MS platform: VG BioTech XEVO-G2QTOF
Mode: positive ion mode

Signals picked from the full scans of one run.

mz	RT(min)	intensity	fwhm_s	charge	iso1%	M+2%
599.412	11.10	6.0e2	1	-	-	-
671.271	11.10	1.0e3	1	-	-	-
1279.484	11.10	9.6e2	2	-	-	-
1240.519	11.10	1.1e3	3	-	-	-
687.268	11.10	8.0e2	3	-	-	-
1258.530	11.10	5.9e2	2	-	-	-
1240.542	11.11	1.1e3	1	-	-	-
654.251	11.11	9.5e2	1	-	-	-
637.264	11.11	1.8e3	2	-	-	-
1245.543	11.11	1.2e3	2	-	-	-
625.277	11.11	1.0e3	3	1	18	12
622.208	11.11	9.3e2	2	-	-	-
636.260	11.11	8.7e2	2	-	-	-
660.237	11.11	7.0e2	3	-	-	-
1230.510	11.12	7.2e2	2	-	-	-
1229.527	11.12	1.9e3	1	1	86	32
1279.481	11.12	7.0e2	2	1	93	41
655.290	11.12	6.9e2	2	1	18	-
226.177	11.12	6.7e2	1	-	-	-
1280.515	11.13	7.0e2	1	-	-	-
265.251	11.13	6.1e2	1	-	-	-
1229.539	11.13	1.9e3	2	-	-	-
1244.513	11.13	7.4e2	1	-	-	-
660.227	11.13	7.3e2	2	-	-	-
240.156	11.14	5.9e2	1	-	-	-
659.226	11.14	1.8e3	3	-	-	-
1229.515	11.14	9.0e2	1	-	-	-
607.258	11.14	6.1e2	0	-	-	-
654.308	11.14	1.1e3	1	-	-	-
625.289	11.15	9.0e2	1	-	-	-
146.980	11.15	8.6e2	7	-	-	-
599.409	11.15	7.0e2	2	-	-	-
226.179	11.15	6.7e2	4	-	-	-
144.982	11.15	1.6e3	20	-	-	-
225.168	11.15	1.1e3	4	-	-	-
1244.539	11.15	8.5e2	0	-	-	-
104.107	11.15	6.5e2	2	-	-	-
639.276	11.17	1.3e3	2	-	-	-
624.295	11.17	1.2e3	1	-	-	-
624.262	11.17	1.3e3	2	-	-	-
273.130	11.17	7.8e2	2	2	44	-
658.253	11.17	7.0e2	1	-	-	-
624.253	11.18	1.1e3	2	-	-	-
659.260	11.18	7.1e2	1	-	-	-
593.565	11.18	1.2e3	1	1	10	-
1223.485	11.18	6.4e2	1	-	-	-
657.254	11.18	1.8e3	3	1	41	-
681.262	11.18	6.6e2	3	1	64	-
1224.512	11.18	6.6e2	1	-	-	-
658.269	11.18	7.0e2	1	-	-	-
1213.574	11.18	5.8e2	1	-	-	-
1188.539	11.19	1.5e3	2	1	19	-
659.279	11.19	8.8e2	2	-	-	-
607.259	11.19	1.3e3	3	-	-	-
594.211	11.19	9.1e2	2	-	-	-
610.257	11.19	6.0e2	2	-	-	-
608.262	11.19	2.0e3	6	-	-	-
1184.526	11.19	7.1e2	3	-	-	-
626.272	11.19	1.4e3	3	-	-	-
1223.505	11.19	6.2e2	1	1	90	-
594.225	11.20	8.2e2	1	-	-	-
594.204	11.20	6.4e2	1	1	30	-
657.263	11.20	1.6e3	1	-	-	-
640.263	11.20	8.0e2	2	-	-	-
653.258	11.20	5.9e2	2	-	-	-
632.238	11.21	8.8e2	3	-	-	-
1223.505	11.21	6.6e2	1	1	51	33
271.274	11.21	1.4e3	3	1	24	-
657.278	11.21	1.5e3	1	-	-	-
639.268	11.22	8.3e2	1	-	-	-
624.289	11.22	6.2e2	1	-	-	-
622.275	11.22	1.6e3	3	-	-	-
631.232	11.22	1.8e3	5	-	-	-
625.262	11.23	7.6e2	2	-	-	-
615.401	11.23	6.0e2	2	1	26	-
479.285	11.23	8.1e2	1	1	41	-
240.159	11.23	7.2e2	5	-	-	-
158.114	11.23	5.9e2	1	-	-	-
607.259	11.23	6.2e2	2	-	-	-
299.703	11.23	6.2e2	1	-	-	-
661.410	11.23	9.7e2	2	-	-	-
639.281	11.24	1.9e3	2	-	-	-
299.201	11.24	1.3e3	2	-	-	-
600.415	11.24	9.5e2	2	-	-	-
226.180	11.24	8.8e2	10	-	-	-
181.122	11.24	1.4e3	3	-	-	-
640.284	11.25	8.9e2	2	-	-	-
641.264	11.25	6.9e2	2	-	-	-
622.268	11.25	1.4e3	2	-	-	-
171.149	11.26	5.8e2	7	-	-	-
591.263	11.28	1.4e3	2	-	-	-
104.107	11.28	9.6e2	4	-	-	-
631.241	11.28	8.9e2	1	-	-	-
631.224	11.28	6.2e2	2	-	-	-
591.256	11.28	8.4e2	1	-	-	-
384.346	11.29	1.1e3	3	-	-	-
102.127	11.29	1.3e3	12	-	-	-
384.354	11.30	7.1e2	1	-	-	-
661.412	11.30	8.4e2	1	-	-	-
422.303	11.30	8.4e2	4	-	-	-
226.176	11.31	7.6e2	1	-	-	-
639.265	11.31	7.1e2	1	-	-	-
479.274	11.31	6.0e2	2	-	-	-
599.410	11.31	2.0e3	3	1	44	-
245.112	11.31	6.2e2	1	-	-	-
640.291	11.32	6.4e2	1	-	-	-
661.405	11.32	6.4e2	1	-	-	-
625.294	11.32	1.3e3	2	1	17	-
661.247	11.33	2.0e3	2	-	-	-
639.299	11.33	7.1e2	1	-	-	-
299.201	11.33	1.0e3	3	-	-	-
153.138	11.34	5.9e2	5	-	-	-
158.117	11.35	8.4e2	6	-	-	-
599.414	11.35	7.5e2	1	-	-	-
104.107	11.35	1.2e3	3	-	-	-
128.107	11.35	1.7e3	10	1	13	-
225.168	11.35	1.3e3	10	-	-	-
245.115	11.36	7.5e2	6	-	-	-
525.227	11.36	1.0e3	3	-	-	-
240.159	11.36	7.1e2	3	-	-	-
202.182	11.36	6.2e2	1	-	-	-
245.114	11.36	8.5e2	1	-	-	-
135.080	11.37	8.6e2	1	-	-	-
599.410	11.37	6.2e2	1	1	61	-
245.116	11.37	6.6e2	1	-	-	-
623.275	11.37	8.7e2	1	-	-	-
599.417	11.38	5.8e2	2	-	-	-
671.267	11.38	6.9e2	1	-	-	-
624.294	11.39	1.1e3	2	-	-	-
1245.571	11.39	6.3e2	2	1	41	-
653.286	11.39	6.7e2	1	-	-	-
608.232	11.39	1.3e3	2	-	-	-
637.267	11.39	5.9e2	1	-	-	-
1254.530	11.40	6.4e2	1	-	-	-
638.277	11.40	1.5e3	4	-	-	-
657.281	11.40	7.5e2	1	1	27	-
1229.575	11.40	6.9e2	4	-	-	-
1217.598	11.40	8.2e2	4	-	-	-
1258.575	11.40	6.4e2	1	-	-	-
607.587	11.40	1.8e3	2	-	-	-
641.295	11.40	7.2e2	2	-	-	-
1212.568	11.40	2.0e3	2	-	-	-
673.288	11.40	7.7e2	4	1	35	13
274.139	11.41	1.7e3	4	-	-	-
653.287	11.41	7.0e2	1	-	-	-
657.292	11.41	1.0e3	1	-	-	-
1217.578	11.41	9.4e2	4	-	-	-
637.266	11.41	7.5e2	1	-	-	-
1261.563	11.41	7.9e2	2	-	-	-
694.291	11.41	1.2e3	2	-	-	-
1257.562	11.41	8.7e2	2	-	-	-
1253.540	11.41	1.5e3	4	1	39	-
640.286	11.42	2.1e3	4	-	-	-
671.273	11.42	1.2e3	4	-	-	-
274.640	11.42	9.8e2	2	-	-	-
638.267	11.42	7.3e2	2	-	-	-
1253.511	11.42	7.4e2	3	-	-	-
637.297	11.45	1.4e3	2	-	-	-
607.231	11.45	1.1e3	1	-	-	-
638.287	11.45	6.5e2	2	-	-	-
593.277	11.45	1.0e3	2	-	-	-
128.106	11.46	1.4e3	12	-	-	-
621.272	11.47	7.3e2	2	-	-	-
647.244	11.47	9.5e2	2	1	33	-
284.296	11.47	7.4e2	3	-	-	-
525.227	11.47	6.5e2	1	-	-	-
310.311	11.48	1.3e3	2	1	19	-
130.159	11.48	5.8e2	4	-	-	-
653.302	11.48	6.3e2	1	1	32	62
153.138	11.48	5.9e2	1	-	-	-
284.291	11.49	7.2e2	1	-	-	-
281.295	11.49	1.4e3	4	-	-	-
225.170	11.49	8.0e2	2	-	-	-
897.593	11.49	1.1e3	1	1	38	18
593.270	11.49	9.0e2	1	1	51	-
898.583	11.50	6.4e2	1	1	31	-
985.642	11.50	1.1e3	3	1	46	14
525.225	11.50	6.8e2	2	-	-	-
941.616	11.50	2.0e3	5	-	-	-
135.078	11.50	6.4e2	1	-	-	-
490.293	11.50	6.2e2	1	-	-	-
167.033	11.50	8.1e2	3	-	-	-
392.288	11.51	1.3e3	3	-	-	-
336.325	11.51	7.0e2	2	-	-	-
279.158	11.51	6.8e2	2	-	-	-
289.141	11.51	5.9e2	1	-	-	-
809.556	11.51	7.0e2	0	-	-	-
158.117	11.51	7.5e2	9	-	-	-
430.241	11.52	9.2e2	2	-	-	-
146.979	11.52	6.2e2	5	-	-	-
490.290	11.52	9.3e2	6	1	43	-
371.318	11.52	6.2e2	0	-	-	-
744.593	11.52	5.9e2	1	-	-	-
854.569	11.53	1.4e3	4	-	-	-
898.576	11.53	7.4e2	1	-	-	-
525.229	11.53	7.6e2	3	-	-	-
225.168	11.53	6.8e2	4	-	-	-
354.411	11.53	6.4e2	4	-	-	-
512.302	11.54	9.7e2	4	-	-	-
606.291	11.54	9.7e2	1	-	-	-
